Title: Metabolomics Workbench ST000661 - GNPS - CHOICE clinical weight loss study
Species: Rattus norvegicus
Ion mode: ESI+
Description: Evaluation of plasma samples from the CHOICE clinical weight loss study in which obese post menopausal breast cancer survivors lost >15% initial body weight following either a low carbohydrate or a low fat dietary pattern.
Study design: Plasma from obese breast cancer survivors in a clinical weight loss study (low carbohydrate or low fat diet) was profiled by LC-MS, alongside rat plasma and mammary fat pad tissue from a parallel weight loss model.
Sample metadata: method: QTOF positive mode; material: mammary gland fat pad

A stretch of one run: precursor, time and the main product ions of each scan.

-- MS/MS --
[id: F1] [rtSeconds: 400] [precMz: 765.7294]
184.074 | 1000
185.077 | 601
186.078 | 491
187.080 | 175
188.086 | 143
580.537 | 885
624.501 | 121
624.544 | 81
639.557 | 66
639.585 | 74

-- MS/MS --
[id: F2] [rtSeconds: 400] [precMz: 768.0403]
184.075 | 351
624.572 | 67
625.528 | 227
626.520 | 1000
627.527 | 374
766.530 | 74

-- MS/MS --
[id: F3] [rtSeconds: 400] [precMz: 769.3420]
184.073 | 657
185.076 | 71
627.534 | 270
628.536 | 1000
760.576 | 75
760.593 | 211

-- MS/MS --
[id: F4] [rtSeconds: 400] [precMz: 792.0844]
184.071 | 140
605.547 | 114
606.558 | 861
606.589 | 40
607.553 | 128
651.531 | 1000

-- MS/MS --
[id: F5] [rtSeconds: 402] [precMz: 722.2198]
149.133 | 60
175.151 | 65
266.281 | 161
290.289 | 126
311.253 | 87
313.266 | 491
337.275 | 1000
364.260 | 274

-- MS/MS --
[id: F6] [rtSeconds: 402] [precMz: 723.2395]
203.206 | 126
361.276 | 840
364.264 | 1000

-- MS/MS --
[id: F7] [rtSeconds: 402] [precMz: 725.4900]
203.179 | 57
266.284 | 63
361.274 | 853
362.278 | 1000
364.261 | 608
365.264 | 459
484.283 | 56
485.286 | 78
584.511 | 468
707.520 | 82

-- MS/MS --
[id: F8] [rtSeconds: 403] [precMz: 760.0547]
184.073 | 1000
185.076 | 68
355.070 | 114
371.104 | 82

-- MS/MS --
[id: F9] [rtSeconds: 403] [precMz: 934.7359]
293.212 | 118
521.349 | 47
589.483 | 146
605.478 | 280
606.475 | 39
643.457 | 257
775.569 | 129
881.685 | 160
899.696 | 280
934.734 | 1000

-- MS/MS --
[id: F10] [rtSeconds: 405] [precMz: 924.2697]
184.073 | 75
281.051 | 128
341.018 | 139
355.068 | 345
371.102 | 336
429.088 | 292
445.122 | 190
889.209 | 91
889.234 | 76
924.267 | 1000

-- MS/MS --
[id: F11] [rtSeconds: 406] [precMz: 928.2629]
356.062 | 129
357.066 | 215
358.070 | 130
372.104 | 198
429.095 | 189
430.094 | 142
431.086 | 142
447.117 | 265
893.215 | 170
928.255 | 1000

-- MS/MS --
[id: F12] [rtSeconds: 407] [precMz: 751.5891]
203.179 | 63
361.273 | 997
362.277 | 1000
390.276 | 686
391.280 | 624
484.281 | 69
485.285 | 78
609.524 | 58
610.527 | 621
733.535 | 84

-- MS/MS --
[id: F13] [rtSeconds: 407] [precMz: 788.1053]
125.000 | 50
184.073 | 1000
185.076 | 167

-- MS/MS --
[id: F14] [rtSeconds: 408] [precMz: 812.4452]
124.999 | 45
184.073 | 1000
185.076 | 251
186.077 | 84
810.027 | 44
810.599 | 69

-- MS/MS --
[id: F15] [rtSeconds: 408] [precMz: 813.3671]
184.073 | 1000
185.076 | 309
186.077 | 188

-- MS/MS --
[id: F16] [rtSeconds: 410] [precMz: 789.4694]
184.073 | 1000
185.076 | 377
186.077 | 240

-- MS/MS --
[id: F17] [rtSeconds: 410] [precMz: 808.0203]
184.073 | 1000
185.078 | 418
186.077 | 111
508.375 | 107
749.582 | 206
786.602 | 156
786.638 | 100
787.602 | 278
788.596 | 334
789.597 | 256

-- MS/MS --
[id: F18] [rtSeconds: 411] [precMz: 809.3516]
146.980 | 68
184.073 | 1000
185.078 | 55
625.510 | 107
625.542 | 56
626.518 | 267
749.509 | 268
750.510 | 304
750.539 | 113
788.597 | 63

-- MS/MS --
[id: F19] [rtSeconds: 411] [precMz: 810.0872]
184.073 | 1000
750.513 | 44
808.014 | 62

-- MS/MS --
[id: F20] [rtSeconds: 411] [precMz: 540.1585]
264.270 | 371
265.271 | 501
282.052 | 195
283.048 | 651
285.044 | 378
419.025 | 204
507.101 | 390
521.513 | 926
523.138 | 375
540.163 | 1000

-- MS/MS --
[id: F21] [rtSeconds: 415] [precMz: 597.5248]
264.238 | 124
299.222 | 724
300.226 | 748
379.284 | 509
380.289 | 985
407.315 | 397
408.320 | 948
491.408 | 192
492.413 | 1000
520.441 | 696

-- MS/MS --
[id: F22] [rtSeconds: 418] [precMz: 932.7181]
275.203 | 29
293.211 | 175
587.464 | 35
605.477 | 331
659.450 | 233
863.681 | 53
881.687 | 36
897.681 | 224
915.682 | 64
932.716 | 1000

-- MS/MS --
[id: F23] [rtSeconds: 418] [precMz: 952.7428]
467.375 | 51
589.484 | 92
743.580 | 50
753.604 | 46
783.615 | 47
849.696 | 47
867.706 | 130
883.702 | 47
934.734 | 118
952.745 | 1000

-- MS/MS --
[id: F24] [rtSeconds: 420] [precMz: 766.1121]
125.001 | 188
166.062 | 64
184.074 | 1000
563.542 | 102
603.535 | 53
604.533 | 135
605.546 | 733
605.599 | 71
627.542 | 73
746.605 | 352

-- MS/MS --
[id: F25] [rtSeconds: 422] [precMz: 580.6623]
256.261 | 423
264.269 | 706
266.282 | 159
278.280 | 225
284.292 | 397
313.276 | 658
504.525 | 151
545.453 | 258
562.554 | 1000
563.458 | 160

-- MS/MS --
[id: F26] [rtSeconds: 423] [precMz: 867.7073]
383.327 | 16
573.485 | 24
611.465 | 80
681.579 | 24
682.586 | 176
753.603 | 120
831.620 | 22
849.631 | 34
849.689 | 80
867.703 | 1000

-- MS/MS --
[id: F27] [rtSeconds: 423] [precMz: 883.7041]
277.216 | 34
399.326 | 28
467.370 | 23
589.478 | 90
609.454 | 26
627.461 | 118
823.589 | 18
825.638 | 19
865.687 | 136
883.697 | 1000

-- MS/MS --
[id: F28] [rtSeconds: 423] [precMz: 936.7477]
589.480 | 54
611.461 | 61
753.598 | 64
767.616 | 62
783.623 | 62
849.695 | 77
867.709 | 300
883.695 | 67
918.728 | 79
936.745 | 1000

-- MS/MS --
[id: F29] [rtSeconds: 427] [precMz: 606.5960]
83.087 | 54
261.228 | 192
313.267 | 105
318.250 | 106
339.287 | 1000
571.474 | 426
589.480 | 360
604.618 | 292
606.589 | 366

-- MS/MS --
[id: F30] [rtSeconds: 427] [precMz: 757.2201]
615.539 | 169
615.566 | 1000

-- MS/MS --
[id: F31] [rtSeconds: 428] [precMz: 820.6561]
184.074 | 901
613.479 | 53
635.587 | 115
653.549 | 153
679.565 | 462
762.599 | 1000
785.624 | 55
802.652 | 48

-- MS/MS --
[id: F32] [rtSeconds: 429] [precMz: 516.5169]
264.270 | 1000

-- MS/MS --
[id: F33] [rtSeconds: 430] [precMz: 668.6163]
184.070 | 15
283.266 | 146
283.287 | 12
311.295 | 228
311.314 | 42
369.258 | 9
383.275 | 10
397.295 | 27
650.623 | 19
668.616 | 1000

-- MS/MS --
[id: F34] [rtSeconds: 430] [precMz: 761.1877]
125.002 | 66
184.074 | 1000
185.077 | 152
265.246 | 54
292.299 | 111
339.291 | 720
390.276 | 241
742.623 | 46

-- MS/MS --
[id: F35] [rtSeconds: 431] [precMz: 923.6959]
184.073 | 268
277.217 | 56
293.212 | 40
613.477 | 106
629.474 | 173
643.454 | 192
729.553 | 73
838.625 | 259
905.682 | 542
923.691 | 1000

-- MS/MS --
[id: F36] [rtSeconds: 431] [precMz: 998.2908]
266.999 | 89
281.051 | 193
341.018 | 225
355.070 | 553
371.101 | 517
429.089 | 428
445.119 | 347
503.106 | 211
963.249 | 269
998.286 | 1000

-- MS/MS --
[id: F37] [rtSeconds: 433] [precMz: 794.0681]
184.074 | 224
186.078 | 46
292.303 | 95
389.306 | 217
390.285 | 71
637.550 | 89
653.550 | 1000
758.603 | 57

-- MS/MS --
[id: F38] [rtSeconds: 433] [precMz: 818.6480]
184.076 | 233
633.580 | 1000
759.530 | 50
800.620 | 45

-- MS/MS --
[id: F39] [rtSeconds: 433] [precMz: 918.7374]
573.487 | 178
589.484 | 303
605.486 | 106
627.461 | 409
759.599 | 100
865.688 | 305
883.693 | 577
883.750 | 87
900.712 | 99
918.730 | 1000

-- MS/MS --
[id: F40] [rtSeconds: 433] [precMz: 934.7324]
293.211 | 59
573.483 | 40
589.481 | 97
605.476 | 124
627.459 | 101
643.452 | 78
849.692 | 42
865.687 | 144
883.699 | 80
934.730 | 1000

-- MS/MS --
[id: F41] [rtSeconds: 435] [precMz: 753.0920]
203.180 | 63
269.227 | 59
294.315 | 131
307.300 | 59
361.274 | 1000
392.293 | 676
484.281 | 83
611.539 | 287
734.547 | 65

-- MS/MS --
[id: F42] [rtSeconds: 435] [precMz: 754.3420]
294.315 | 81
295.318 | 83
361.274 | 681
362.277 | 1000
363.280 | 409
392.292 | 497
393.296 | 620
394.298 | 259
612.543 | 219
613.546 | 343

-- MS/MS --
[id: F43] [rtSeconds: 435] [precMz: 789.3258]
125.001 | 42
184.074 | 1000
185.076 | 97

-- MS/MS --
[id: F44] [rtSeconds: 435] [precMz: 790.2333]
125.001 | 57
184.074 | 1000
185.077 | 155

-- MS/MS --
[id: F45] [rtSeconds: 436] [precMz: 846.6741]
184.073 | 164
575.504 | 45
661.600 | 78
705.578 | 98
788.614 | 1000
828.678 | 46

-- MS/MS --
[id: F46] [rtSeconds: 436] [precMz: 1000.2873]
341.016 | 67
355.070 | 152
356.070 | 59
357.066 | 71
371.102 | 123
373.098 | 62
429.088 | 77
445.122 | 63
965.251 | 117
1000.283 | 1000

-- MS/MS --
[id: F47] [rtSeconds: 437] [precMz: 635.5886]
263.238 | 54
264.241 | 46
335.258 | 71
336.261 | 79
337.274 | 858
338.278 | 921
339.290 | 98
340.293 | 107
600.506 | 1000
618.515 | 526

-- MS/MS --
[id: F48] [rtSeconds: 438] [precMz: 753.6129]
203.179 | 62
294.315 | 70
295.320 | 60
361.274 | 910
362.278 | 1000
392.292 | 643
393.296 | 605
485.287 | 83
612.542 | 496
735.550 | 113

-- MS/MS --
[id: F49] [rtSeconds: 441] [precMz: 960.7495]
489.355 | 78
491.372 | 190
597.486 | 113
613.480 | 141
627.461 | 72
631.491 | 73
791.616 | 80
875.709 | 182
891.704 | 250
960.747 | 1000

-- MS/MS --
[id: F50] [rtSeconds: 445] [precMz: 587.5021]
285.241 | 68
286.246 | 65
287.248 | 59
313.269 | 107
314.275 | 73
339.290 | 64
340.293 | 72
341.295 | 96
552.496 | 451
587.503 | 1000

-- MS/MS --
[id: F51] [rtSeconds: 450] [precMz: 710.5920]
389.304 | 566
411.308 | 685
437.323 | 555
439.339 | 253
465.357 | 409
493.387 | 978
521.453 | 839
549.484 | 1000
577.506 | 347
693.541 | 408

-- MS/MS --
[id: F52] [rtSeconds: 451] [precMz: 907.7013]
184.073 | 19
277.215 | 46
548.478 | 14
599.504 | 14
613.483 | 187
627.459 | 131
838.662 | 12
871.686 | 9
889.684 | 89
907.701 | 1000

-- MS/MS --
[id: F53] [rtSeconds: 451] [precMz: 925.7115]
277.216 | 58
293.210 | 48
615.495 | 135
631.491 | 142
643.453 | 212
907.697 | 672
925.709 | 1000

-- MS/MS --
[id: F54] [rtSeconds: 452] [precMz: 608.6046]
264.268 | 270
313.275 | 442
337.276 | 627
439.203 | 317
440.202 | 169
495.267 | 291
496.267 | 1000
552.333 | 952
573.486 | 322
590.482 | 168

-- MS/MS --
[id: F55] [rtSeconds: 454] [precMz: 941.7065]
701.495 | 42
713.501 | 19
740.588 | 37
765.524 | 15
835.604 | 45
853.616 | 161
905.683 | 20
906.690 | 16
923.690 | 114
941.705 | 1000

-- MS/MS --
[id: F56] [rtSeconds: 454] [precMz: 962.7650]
493.387 | 112
529.388 | 100
533.418 | 129
545.383 | 137
599.502 | 152
615.497 | 149
793.631 | 167
877.725 | 232
893.721 | 231
962.762 | 1000

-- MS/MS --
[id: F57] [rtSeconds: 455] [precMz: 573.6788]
299.258 | 232
300.262 | 312
313.275 | 206
314.277 | 295
538.491 | 1000
556.494 | 47

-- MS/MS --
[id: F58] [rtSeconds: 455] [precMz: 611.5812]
263.237 | 101
264.241 | 92
313.274 | 890
314.278 | 909
337.274 | 737
338.278 | 853
575.503 | 58
576.506 | 1000
577.527 | 51
594.516 | 142

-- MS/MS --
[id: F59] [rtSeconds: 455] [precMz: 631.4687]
252.263 | 16
264.276 | 77
265.270 | 24
293.214 | 29
299.263 | 19
337.273 | 31
613.512 | 61
615.475 | 22
615.510 | 22
631.477 | 1000

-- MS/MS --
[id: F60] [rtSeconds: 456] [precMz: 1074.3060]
355.071 | 387
356.071 | 189
357.069 | 189
371.102 | 346
372.103 | 163
373.100 | 160
429.089 | 229
445.121 | 212
1039.269 | 380
1074.306 | 1000

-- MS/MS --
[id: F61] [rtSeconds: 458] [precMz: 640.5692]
337.274 | 414
339.288 | 673
340.288 | 391
341.295 | 296
342.298 | 209
343.304 | 107
601.514 | 278
605.530 | 862
623.538 | 199
640.570 | 1000

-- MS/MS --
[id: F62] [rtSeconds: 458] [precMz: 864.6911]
184.074 | 40
519.443 | 156
533.419 | 64
613.485 | 126
689.539 | 83
760.638 | 25
795.641 | 31
813.664 | 62
846.647 | 27
864.689 | 1000

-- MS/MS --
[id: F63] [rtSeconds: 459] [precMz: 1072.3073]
266.999 | 43
281.051 | 101
341.018 | 121
355.070 | 362
371.102 | 293
429.089 | 228
445.120 | 214
503.107 | 104
1037.268 | 199
1072.306 | 1000

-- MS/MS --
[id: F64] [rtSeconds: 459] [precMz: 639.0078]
337.274 | 168
338.277 | 345
339.284 | 413
340.293 | 367
341.295 | 249
603.524 | 1000
620.596 | 54
621.534 | 241

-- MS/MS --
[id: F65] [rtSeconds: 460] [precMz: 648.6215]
264.267 | 237
265.272 | 110
313.275 | 74
327.289 | 120
339.294 | 95
389.309 | 100
613.514 | 354
630.621 | 586
631.532 | 186
648.619 | 1000

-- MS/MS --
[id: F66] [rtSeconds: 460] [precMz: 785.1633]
264.268 | 347
265.272 | 386
294.315 | 254
339.289 | 1000
392.291 | 232
603.585 | 184
604.595 | 594
606.612 | 142
622.599 | 160
643.594 | 204

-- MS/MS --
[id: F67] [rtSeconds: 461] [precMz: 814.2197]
125.001 | 47
184.074 | 1000

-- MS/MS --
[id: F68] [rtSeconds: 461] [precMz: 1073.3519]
341.018 | 283
355.069 | 1000
356.070 | 535
371.100 | 881
372.102 | 488
429.088 | 558
430.089 | 386
445.118 | 538
446.120 | 369
1038.265 | 874

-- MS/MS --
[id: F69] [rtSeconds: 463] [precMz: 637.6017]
337.275 | 333
338.278 | 372
339.290 | 359
340.294 | 399
601.518 | 43
602.521 | 1000
620.532 | 232

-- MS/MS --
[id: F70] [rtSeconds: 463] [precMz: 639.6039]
338.278 | 131
339.284 | 164
340.291 | 197
341.296 | 122
342.298 | 67
380.288 | 59
602.521 | 87
604.527 | 1000
621.599 | 163
622.537 | 130

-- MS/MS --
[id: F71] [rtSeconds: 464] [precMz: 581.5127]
251.255 | 131
265.272 | 61
299.262 | 190
313.268 | 76
325.274 | 100
339.289 | 96
563.501 | 1000
563.564 | 320
581.513 | 195

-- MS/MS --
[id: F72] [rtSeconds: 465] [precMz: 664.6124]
264.271 | 81
337.273 | 276
338.278 | 314
339.282 | 256
365.307 | 229
366.307 | 311
367.311 | 229
629.538 | 898
646.612 | 265
647.551 | 1000

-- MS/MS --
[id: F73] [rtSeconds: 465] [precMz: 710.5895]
411.310 | 205
437.326 | 319
439.337 | 126
465.355 | 111
549.482 | 87
549.502 | 78
575.500 | 228
577.518 | 290
589.512 | 87
710.588 | 1000

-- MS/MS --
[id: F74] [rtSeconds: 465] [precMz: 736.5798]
184.073 | 46
387.288 | 57
389.304 | 174
437.326 | 159
439.340 | 669
463.339 | 1000
465.357 | 143
575.501 | 913
603.531 | 80
719.568 | 137

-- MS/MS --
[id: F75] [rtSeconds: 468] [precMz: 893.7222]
184.074 | 31
261.222 | 15
277.215 | 39
599.502 | 87
611.467 | 171
613.481 | 22
615.495 | 137
779.617 | 17
875.711 | 64
893.718 | 1000

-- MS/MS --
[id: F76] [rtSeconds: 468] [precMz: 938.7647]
467.372 | 104
507.366 | 41
575.502 | 82
589.480 | 45
591.495 | 38
613.480 | 40
853.726 | 132
869.718 | 76
920.753 | 45
938.762 | 1000

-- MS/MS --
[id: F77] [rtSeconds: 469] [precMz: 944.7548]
277.216 | 93
599.501 | 95
611.467 | 122
615.497 | 350
627.461 | 168
629.474 | 66
891.702 | 107
893.721 | 286
909.715 | 316
944.747 | 1000

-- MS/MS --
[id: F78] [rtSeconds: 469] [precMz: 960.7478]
575.502 | 151
599.502 | 45
601.518 | 104
618.618 | 68
629.477 | 41
891.707 | 114
909.713 | 76
942.726 | 94
943.719 | 41
960.747 | 1000

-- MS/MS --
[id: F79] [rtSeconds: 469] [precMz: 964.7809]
493.388 | 112
533.418 | 45
601.517 | 98
613.481 | 61
615.494 | 59
617.512 | 56
879.742 | 172
895.737 | 99
946.769 | 69
964.777 | 1000

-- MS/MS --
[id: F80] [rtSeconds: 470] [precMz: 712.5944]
339.289 | 43
439.343 | 429
467.371 | 383
523.469 | 311
551.504 | 101
579.535 | 47
677.550 | 71
695.551 | 71
695.579 | 34
712.603 | 1000

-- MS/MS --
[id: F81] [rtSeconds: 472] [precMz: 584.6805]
156.138 | 136
165.092 | 312
285.239 | 393
311.256 | 498
313.270 | 467
339.294 | 419
429.374 | 256
549.483 | 1000
566.555 | 260
566.581 | 536

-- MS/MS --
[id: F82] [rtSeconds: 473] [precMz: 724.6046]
361.273 | 195
364.262 | 133
425.325 | 181
451.343 | 177
547.470 | 175
549.490 | 179
563.505 | 187
575.505 | 382
577.517 | 170
724.602 | 1000

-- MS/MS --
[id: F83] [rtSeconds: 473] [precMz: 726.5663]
311.251 | 45
379.285 | 139
381.302 | 109
427.276 | 43
453.321 | 54
453.350 | 50
551.509 | 62
621.486 | 49
709.569 | 84
726.566 | 1000

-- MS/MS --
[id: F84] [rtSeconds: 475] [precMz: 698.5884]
313.272 | 61
339.291 | 66
381.299 | 175
424.314 | 62
425.325 | 290
551.502 | 237
577.514 | 1000
578.523 | 42
579.524 | 168
698.587 | 801

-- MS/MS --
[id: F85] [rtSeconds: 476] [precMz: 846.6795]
519.440 | 58
549.413 | 43
629.475 | 102
661.611 | 1000
795.644 | 43
811.642 | 40

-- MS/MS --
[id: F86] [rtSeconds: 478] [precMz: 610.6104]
263.243 | 52
264.270 | 301
313.273 | 487
337.274 | 639
339.287 | 156
573.698 | 44
575.502 | 1000
577.526 | 51
592.580 | 67
593.518 | 58

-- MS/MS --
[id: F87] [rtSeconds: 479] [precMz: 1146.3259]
281.051 | 253
341.018 | 247
355.070 | 593
371.101 | 647
429.088 | 605
445.120 | 606
503.107 | 340
519.138 | 177
1111.287 | 631
1146.323 | 1000

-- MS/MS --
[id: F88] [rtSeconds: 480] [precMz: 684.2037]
147.065 | 25
207.033 | 45
221.084 | 71
266.999 | 37
281.050 | 53
341.016 | 312
355.068 | 195
400.983 | 33
429.087 | 397
684.200 | 1000

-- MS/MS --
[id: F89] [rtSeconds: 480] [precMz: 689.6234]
297.257 | 70
298.263 | 48
315.267 | 92
316.271 | 122
339.289 | 381
340.293 | 409
389.305 | 209
390.308 | 284
654.551 | 842
672.561 | 1000

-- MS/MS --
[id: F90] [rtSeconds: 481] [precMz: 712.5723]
339.298 | 59
411.309 | 96
412.317 | 89
413.323 | 98
438.324 | 57
439.304 | 490
439.342 | 1000
551.501 | 956
579.523 | 183
695.578 | 158

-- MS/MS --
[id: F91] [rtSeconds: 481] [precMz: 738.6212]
439.306 | 410
439.336 | 259
465.318 | 636
465.354 | 374
467.371 | 153
493.391 | 177
549.485 | 184
577.517 | 1000
604.535 | 75
605.539 | 183

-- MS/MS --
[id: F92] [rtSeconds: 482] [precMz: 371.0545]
73.050 | 179
116.968 | 510
195.036 | 994
250.971 | 129
266.999 | 646
268.949 | 114
281.053 | 112
329.009 | 311
355.069 | 870
371.053 | 1000

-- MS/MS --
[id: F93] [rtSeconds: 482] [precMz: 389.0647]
116.969 | 364
195.037 | 1000
371.054 | 162
389.065 | 42

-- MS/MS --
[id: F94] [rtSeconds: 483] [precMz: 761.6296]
184.073 | 728
277.216 | 334
379.285 | 290
381.299 | 347
467.409 | 991
505.387 | 971
561.450 | 236
589.483 | 1000
601.517 | 197
743.619 | 323

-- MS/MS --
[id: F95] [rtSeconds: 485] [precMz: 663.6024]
269.227 | 119
270.230 | 108
287.237 | 242
288.241 | 175
341.306 | 1000
342.309 | 996
361.275 | 164
362.278 | 202
628.533 | 620
646.546 | 629

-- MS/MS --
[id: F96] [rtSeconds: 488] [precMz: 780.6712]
264.269 | 118
389.305 | 66
481.346 | 65
481.388 | 97
507.366 | 61
577.512 | 61
603.529 | 79
605.538 | 58
745.633 | 138
780.662 | 1000

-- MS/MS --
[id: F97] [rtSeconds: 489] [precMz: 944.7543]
489.355 | 68
529.388 | 38
599.501 | 138
613.481 | 186
629.474 | 70
769.596 | 227
875.707 | 44
893.721 | 125
909.714 | 48
944.751 | 1000

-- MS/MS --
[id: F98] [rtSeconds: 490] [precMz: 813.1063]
252.268 | 95
264.269 | 413
265.273 | 420
266.276 | 129
620.621 | 137
630.624 | 110
631.620 | 262
632.626 | 1000
634.638 | 163
650.635 | 334

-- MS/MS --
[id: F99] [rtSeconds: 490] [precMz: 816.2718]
125.001 | 48
184.074 | 1000
797.690 | 45

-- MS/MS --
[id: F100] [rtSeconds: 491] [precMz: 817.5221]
184.074 | 1000
185.077 | 281
186.078 | 97
799.694 | 53

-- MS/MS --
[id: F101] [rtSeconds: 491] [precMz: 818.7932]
184.074 | 1000
185.077 | 301
186.078 | 207
783.648 | 53
800.697 | 53
816.100 | 52

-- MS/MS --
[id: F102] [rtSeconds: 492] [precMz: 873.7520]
184.074 | 308
519.441 | 106
520.439 | 127
575.505 | 130
576.504 | 177
600.508 | 285
688.629 | 942
815.698 | 1000
838.662 | 119
855.688 | 165

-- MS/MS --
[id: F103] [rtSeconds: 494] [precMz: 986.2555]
355.069 | 56
356.071 | 57
357.068 | 88
371.100 | 60
372.103 | 53
373.098 | 73
431.086 | 50
447.115 | 47
601.516 | 48
986.251 | 1000

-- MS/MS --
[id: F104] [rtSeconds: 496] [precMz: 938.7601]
467.374 | 19
493.388 | 18
577.517 | 180
587.466 | 24
613.480 | 39
631.489 | 20
853.729 | 24
869.719 | 154
920.742 | 46
938.759 | 1000

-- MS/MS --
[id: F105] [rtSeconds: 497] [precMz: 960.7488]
491.373 | 129
503.372 | 38
537.378 | 43
551.393 | 37
575.503 | 202
599.503 | 154
601.517 | 45
653.475 | 32
891.708 | 39
960.749 | 1000

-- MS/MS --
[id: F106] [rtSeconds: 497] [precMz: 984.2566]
341.020 | 78
355.069 | 84
356.068 | 84
371.099 | 145
429.089 | 70
445.116 | 68
491.373 | 111
575.502 | 109
599.509 | 139
984.256 | 1000

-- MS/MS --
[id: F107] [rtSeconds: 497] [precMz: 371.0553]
73.049 | 181
116.968 | 81
195.036 | 130
250.968 | 122
265.019 | 46
266.999 | 725
281.049 | 136
285.012 | 49
355.069 | 1000
371.053 | 135

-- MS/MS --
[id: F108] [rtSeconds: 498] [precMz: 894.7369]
463.340 | 46
491.371 | 60
549.486 | 227
561.448 | 104
587.465 | 93
589.480 | 76
615.496 | 126
719.579 | 234
843.703 | 134
894.735 | 1000

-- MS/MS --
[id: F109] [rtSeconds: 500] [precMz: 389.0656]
116.969 | 342
134.979 | 47
195.036 | 1000
371.055 | 159
389.064 | 59

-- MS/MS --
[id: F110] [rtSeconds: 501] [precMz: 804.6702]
491.407 | 63
493.423 | 48
505.388 | 1000
507.403 | 61
603.533 | 143
615.494 | 139
663.619 | 296
787.642 | 319
804.664 | 781

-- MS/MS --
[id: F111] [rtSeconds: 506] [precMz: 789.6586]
184.073 | 64
277.216 | 152
495.439 | 492
505.388 | 61
533.419 | 375
561.450 | 202
589.481 | 376
617.515 | 75
771.646 | 142
789.656 | 1000

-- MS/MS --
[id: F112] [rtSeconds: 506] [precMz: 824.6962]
277.216 | 141
495.440 | 713
517.423 | 123
533.419 | 345
561.450 | 183
573.486 | 132
589.481 | 367
773.664 | 237
789.657 | 209
824.694 | 1000

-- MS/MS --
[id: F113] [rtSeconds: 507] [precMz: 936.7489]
467.373 | 84
479.373 | 97
491.372 | 84
493.388 | 49
503.373 | 150
505.388 | 35
517.388 | 49
551.502 | 39
575.503 | 294
936.746 | 1000

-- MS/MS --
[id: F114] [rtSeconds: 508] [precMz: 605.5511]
252.269 | 15
264.269 | 155
265.272 | 138
267.268 | 12
282.279 | 21
283.283 | 16
575.596 | 13
587.593 | 48
603.641 | 19
605.551 | 1000

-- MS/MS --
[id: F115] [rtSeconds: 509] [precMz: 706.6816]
407.315 | 239
409.331 | 1000
435.346 | 545
489.393 | 374
491.409 | 200
517.424 | 220
519.439 | 348
545.455 | 184
573.487 | 604
601.518 | 238

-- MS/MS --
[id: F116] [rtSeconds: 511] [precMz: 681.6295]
263.238 | 77
264.241 | 58
380.288 | 41
383.316 | 497
384.320 | 604
407.316 | 585
408.320 | 800
575.503 | 184
576.506 | 1000
604.537 | 44

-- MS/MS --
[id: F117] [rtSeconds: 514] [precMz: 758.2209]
281.052 | 207
341.018 | 106
355.066 | 42
415.036 | 84
429.090 | 83
435.343 | 34
436.355 | 41
503.105 | 144
624.506 | 59
758.220 | 1000

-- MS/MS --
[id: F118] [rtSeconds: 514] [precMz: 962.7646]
491.372 | 132
493.388 | 134
503.372 | 37
505.388 | 39
537.377 | 42
539.392 | 38
551.393 | 40
577.517 | 178
601.518 | 302
962.762 | 1000
